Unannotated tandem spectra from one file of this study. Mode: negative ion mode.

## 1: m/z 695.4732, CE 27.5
{(59.014 9); (61.988 8); (96.960 12); (97.029 5); (165.128 4); (171.103 7); (173.045 5); (197.118 9); (211.134 4); (247.206 4); (291.196 35); (309.207 100); (310.211 8); (385.125 11)}

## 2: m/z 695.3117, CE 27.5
{(59.014 100); (61.988 2); (78.959 8); (695.311 43)}

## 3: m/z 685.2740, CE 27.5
{(79.957 3); (96.960 100)}

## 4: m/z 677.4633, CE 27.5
{(61.988 5); (78.959 10); (152.995 7); (171.102 3); (199.097 5); (200.105 3); (201.114 4); (247.207 5); (258.050 8); (291.195 8); (309.207 100); (310.210 9); (331.188 5); (367.152 5)}

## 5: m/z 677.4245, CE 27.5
{(165.129 11); (171.103 8); (193.084 10); (207.100 13); (211.134 10); (221.116 8); (233.116 63); (249.111 9); (251.128 13); (261.111 14); (327.218 65); (349.199 100); (350.203 10); (677.422 10)}

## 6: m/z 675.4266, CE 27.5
{(59.014 100)}

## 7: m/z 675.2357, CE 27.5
{(71.014 8); (78.986 5); (79.957 7); (80.965 42); (94.981 10); (96.960 6); (148.992 5); (152.986 5); (164.986 9); (225.007 14); (277.217 9); (397.133 4); (577.268 100); (578.271 16)}

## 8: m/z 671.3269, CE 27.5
{(59.014 100); (96.960 2); (141.017 71); (209.119 3); (253.092 6); (275.060 5); (285.041 3); (293.212 5); (297.041 3); (298.049 5); (313.035 7); (417.266 3); (446.085 8); (653.355 3)}

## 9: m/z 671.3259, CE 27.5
{(59.014 100); (96.960 3); (141.017 70); (207.103 2); (209.118 8); (225.114 3); (253.092 4); (269.047 2); (293.213 6); (375.218 2); (671.334 9)}

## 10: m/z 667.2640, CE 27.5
{(79.957 3); (96.960 100)}

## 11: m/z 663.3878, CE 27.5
{(78.959 24); (83.050 7); (110.985 18); (163.113 6); (167.011 11); (185.022 4); (209.118 100); (210.121 5); (227.129 9); (253.218 21); (395.147 14); (427.173 89); (428.178 7); (663.389 13)}

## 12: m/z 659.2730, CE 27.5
{(71.014 5); (78.959 43); (79.957 8); (80.965 47); (94.981 12); (152.996 29); (164.986 8); (171.006 19); (225.008 17); (277.217 5); (299.044 7); (431.220 6); (577.269 100); (578.271 13)}

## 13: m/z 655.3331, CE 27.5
{(59.014 100); (61.988 3); (71.014 4); (96.993 6); (141.017 71); (255.233 5); (256.237 2); (275.062 11); (277.218 4); (317.074 3); (391.197 5); (399.141 3); (535.276 12); (595.299 5)}

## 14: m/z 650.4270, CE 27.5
{(61.988 100)}

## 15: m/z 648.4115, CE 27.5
{(61.988 100)}

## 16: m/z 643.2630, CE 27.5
{(79.957 3); (96.960 100)}

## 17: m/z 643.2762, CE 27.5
{(80.965 4); (93.035 5); (96.960 4); (134.037 16); (135.045 100); (137.025 4); (173.045 12); (178.027 8); (179.035 64); (191.056 9); (425.234 8); (469.222 13); (471.151 5); (643.274 25)}

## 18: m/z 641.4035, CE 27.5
{(71.014 7); (165.017 2); (193.084 9); (209.079 2); (221.079 2); (222.087 54); (223.095 27); (236.103 3); (254.077 5); (262.118 3); (309.208 8); (313.177 3); (331.189 100); (332.192 8)}

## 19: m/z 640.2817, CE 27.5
{(61.988 100)}

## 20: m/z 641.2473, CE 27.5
{(61.988 2); (71.014 2); (79.957 5); (80.965 2); (96.960 100); (471.155 3)}

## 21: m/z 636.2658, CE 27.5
{(58.030 11); (70.030 5); (72.009 3); (91.055 4); (96.960 21); (147.045 20); (164.072 57); (165.075 2); (206.082 100); (207.086 4)}

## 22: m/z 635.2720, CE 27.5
{(240.090 15); (241.098 17); (254.106 13); (255.114 24); (269.129 24); (366.145 12); (380.161 19); (394.177 19); (438.167 14); (453.190 46); (454.197 13); (617.261 100); (618.265 13); (635.277 74)}

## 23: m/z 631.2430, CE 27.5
{(73.029 12); (75.009 3); (99.009 4); (99.926 10); (116.929 100); (116.972 5); (117.019 19); (117.056 3); (117.929 3); (277.217 2)}

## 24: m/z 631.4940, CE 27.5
{(277.217 100); (278.221 6)}

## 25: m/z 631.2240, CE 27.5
{(96.960 6); (111.045 2); (119.050 45); (163.040 100); (164.043 3); (173.045 4); (191.056 12); (293.123 4); (337.093 37); (338.096 2)}

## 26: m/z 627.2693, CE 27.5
{(79.957 3); (96.960 100)}

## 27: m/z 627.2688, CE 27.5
{(79.957 3); (96.960 100)}

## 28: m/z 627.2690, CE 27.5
{(79.957 3); (96.960 100)}

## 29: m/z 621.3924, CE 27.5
{(117.895 7); (171.102 10); (245.191 17); (277.217 16); (289.182 41); (307.192 100); (325.202 18); (325.244 8); (424.299 9); (475.983 10); (543.875 9)}

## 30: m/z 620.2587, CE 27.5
{(79.957 3); (96.960 100)}

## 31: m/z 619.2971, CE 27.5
{(59.014 3); (60.993 15); (87.009 2); (88.004 3); (88.988 100); (89.024 26); (211.134 6); (253.094 2); (291.197 10); (323.223 8)}

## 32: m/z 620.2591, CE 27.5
{(79.957 2); (96.960 100)}

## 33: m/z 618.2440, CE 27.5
{(79.957 3); (96.960 100)}

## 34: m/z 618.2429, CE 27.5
{(79.957 3); (96.960 100)}

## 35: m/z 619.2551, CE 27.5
{(61.988 5); (416.164 16); (458.175 3); (459.182 100); (460.185 10); (473.197 14); (474.204 6); (518.196 46); (519.198 5); (532.212 9); (533.219 90); (534.223 11); (587.229 5); (619.256 90)}

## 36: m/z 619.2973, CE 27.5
{(59.014 2); (60.993 16); (87.009 3); (88.004 4); (88.988 100); (89.024 28); (323.223 2)}

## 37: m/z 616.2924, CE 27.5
{(79.957 2); (96.960 100)}

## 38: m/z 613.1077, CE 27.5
{(79.957 3); (96.960 100)}

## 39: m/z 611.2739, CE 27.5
{(69.183 2); (79.957 3); (96.960 100)}

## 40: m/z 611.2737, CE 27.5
{(79.957 4); (96.960 100)}

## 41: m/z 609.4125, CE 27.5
{(95.050 37); (195.139 10); (223.134 8); (246.123 14); (275.202 5); (278.113 69); (279.117 3); (293.212 100); (294.215 4); (315.194 30); (572.319 2); (609.414 18)}

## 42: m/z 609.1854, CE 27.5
{(59.014 7); (71.014 2); (79.957 2); (96.960 100); (211.134 5); (397.134 3); (505.338 7)}

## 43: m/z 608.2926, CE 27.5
{(61.988 100); (80.965 4)}

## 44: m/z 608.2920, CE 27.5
{(61.988 100); (80.965 4)}

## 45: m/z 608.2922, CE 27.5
{(59.014 2); (61.988 100); (80.965 6); (225.008 2)}

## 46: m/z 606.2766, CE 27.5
{(61.988 100)}

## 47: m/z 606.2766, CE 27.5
{(59.014 2); (61.988 100)}

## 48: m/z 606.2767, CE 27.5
{(61.988 100)}

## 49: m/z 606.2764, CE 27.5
{(61.988 100)}

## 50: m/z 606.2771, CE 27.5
{(61.988 100)}

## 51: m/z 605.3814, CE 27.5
{(78.959 25); (93.035 5); (96.970 7); (134.047 3); (165.128 29); (244.108 8); (247.206 16); (273.186 9); (291.197 100); (292.200 5); (313.178 23); (346.055 16); (605.383 46)}

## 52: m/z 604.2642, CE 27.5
{(79.957 3); (82.954 6); (96.960 100); (98.956 2)}

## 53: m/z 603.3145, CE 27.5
{(78.959 41); (110.985 58); (152.995 7); (167.011 12); (185.022 100); (253.217 33); (255.233 46); (291.197 12); (292.201 6); (309.207 12); (310.211 6); (421.236 91); (422.240 9); (423.249 13)}

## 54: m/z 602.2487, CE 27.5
{(61.988 5); (79.957 3); (96.960 100)}

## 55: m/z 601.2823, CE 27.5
{(61.988 100); (96.960 2); (201.113 2); (360.238 2)}

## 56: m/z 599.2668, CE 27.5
{(61.988 100); (96.960 3)}

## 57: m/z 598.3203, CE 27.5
{(78.959 45); (82.954 100); (84.009 86); (84.951 31); (96.970 10); (152.996 50); (154.000 14); (155.000 17); (243.016 8); (277.218 30); (279.233 11); (280.236 24); (281.239 8); (282.242 7)}

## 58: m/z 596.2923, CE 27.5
{(60.993 15); (61.988 3); (87.009 2); (88.988 100); (89.024 6); (96.960 3); (191.056 2); (506.295 2)}

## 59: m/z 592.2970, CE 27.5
{(61.988 100); (80.965 4)}

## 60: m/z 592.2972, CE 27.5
{(61.988 100); (80.965 2)}

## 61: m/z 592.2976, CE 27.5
{(61.988 100)}

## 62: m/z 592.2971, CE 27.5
{(61.988 100); (80.965 4)}

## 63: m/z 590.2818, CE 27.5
{(61.988 100)}

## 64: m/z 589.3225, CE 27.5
{(69.202 2); (75.009 100)}

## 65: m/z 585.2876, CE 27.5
{(61.988 100)}

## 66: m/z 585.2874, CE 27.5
{(61.988 100)}

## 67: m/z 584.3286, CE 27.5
{(61.988 100); (96.960 4)}

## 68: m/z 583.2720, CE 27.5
{(61.988 100)}

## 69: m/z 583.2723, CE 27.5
{(61.988 100)}

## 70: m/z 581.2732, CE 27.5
{(70.091 62); (96.960 48); (99.986 19); (173.045 22); (197.119 33); (253.092 42); (309.207 70); (311.099 20); (383.920 22); (497.059 20); (571.361 18); (581.275 100)}

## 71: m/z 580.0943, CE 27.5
{(59.014 9); (61.988 40); (71.014 4); (101.024 2); (113.025 2); (173.046 3); (191.056 3); (268.037 5); (269.045 100); (270.049 3); (311.056 4); (473.109 3); (519.318 5); (520.321 2)}

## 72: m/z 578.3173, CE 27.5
{(61.988 100); (96.960 16)}

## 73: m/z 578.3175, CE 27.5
{(61.988 100); (96.960 18)}

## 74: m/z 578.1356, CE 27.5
{(61.988 100)}

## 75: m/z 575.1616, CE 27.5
{(173.061 7); (177.056 13); (188.048 12); (202.063 7); (216.043 11); (217.087 14); (219.066 19); (221.082 7); (231.066 20); (235.061 7); (249.077 14); (251.056 9); (293.067 21); (353.087 100)}

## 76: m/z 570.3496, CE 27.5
{(61.988 100)}

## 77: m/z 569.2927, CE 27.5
{(61.988 100)}

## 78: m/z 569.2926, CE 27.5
{(61.988 100)}

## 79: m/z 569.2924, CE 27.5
{(59.014 4); (61.988 100); (71.014 3); (89.024 4); (101.024 2); (171.103 7); (209.118 4); (227.128 3); (341.108 5); (397.135 4)}

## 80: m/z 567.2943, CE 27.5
{(78.959 28); (110.985 16); (152.996 17); (167.012 6); (185.022 8); (195.139 9); (213.150 11); (237.149 9); (251.201 11); (255.160 90); (257.176 100); (423.179 73); (425.194 47); (567.298 49)}

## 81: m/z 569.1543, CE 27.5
{(79.957 2); (96.960 100)}

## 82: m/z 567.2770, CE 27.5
{(61.988 100)}

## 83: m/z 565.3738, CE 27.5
{(59.014 6); (61.988 7); (69.035 2); (96.960 4); (167.107 2); (179.144 4); (195.139 11); (205.123 9); (223.134 100); (224.137 4)}

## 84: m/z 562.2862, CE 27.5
{(61.988 100); (121.029 2); (179.035 2)}

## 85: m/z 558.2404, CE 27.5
{(61.988 100); (96.960 7)}

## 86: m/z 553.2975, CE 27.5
{(61.988 100); (96.960 4)}

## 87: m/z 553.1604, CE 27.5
{(59.014 4); (79.957 3); (96.960 100); (509.262 2)}

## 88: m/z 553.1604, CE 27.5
{(59.014 4); (79.957 3); (96.960 100); (509.262 2)}

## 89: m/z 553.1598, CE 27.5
{(61.988 3); (79.957 3); (96.960 100)}

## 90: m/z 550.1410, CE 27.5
{(61.988 100)}

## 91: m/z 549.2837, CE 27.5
{(59.014 10); (61.988 100); (152.996 9); (169.123 11); (229.144 9); (241.180 7); (251.201 12); (252.205 9); (253.091 8); (253.208 11); (277.216 10); (283.191 10); (404.110 7); (549.282 13)}

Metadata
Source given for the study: Broussonetia papyrifera
Mass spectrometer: Q Exactive
Study: Reference metabolome of Broussonetia papyrifera, several tissues, redundant spectra removed
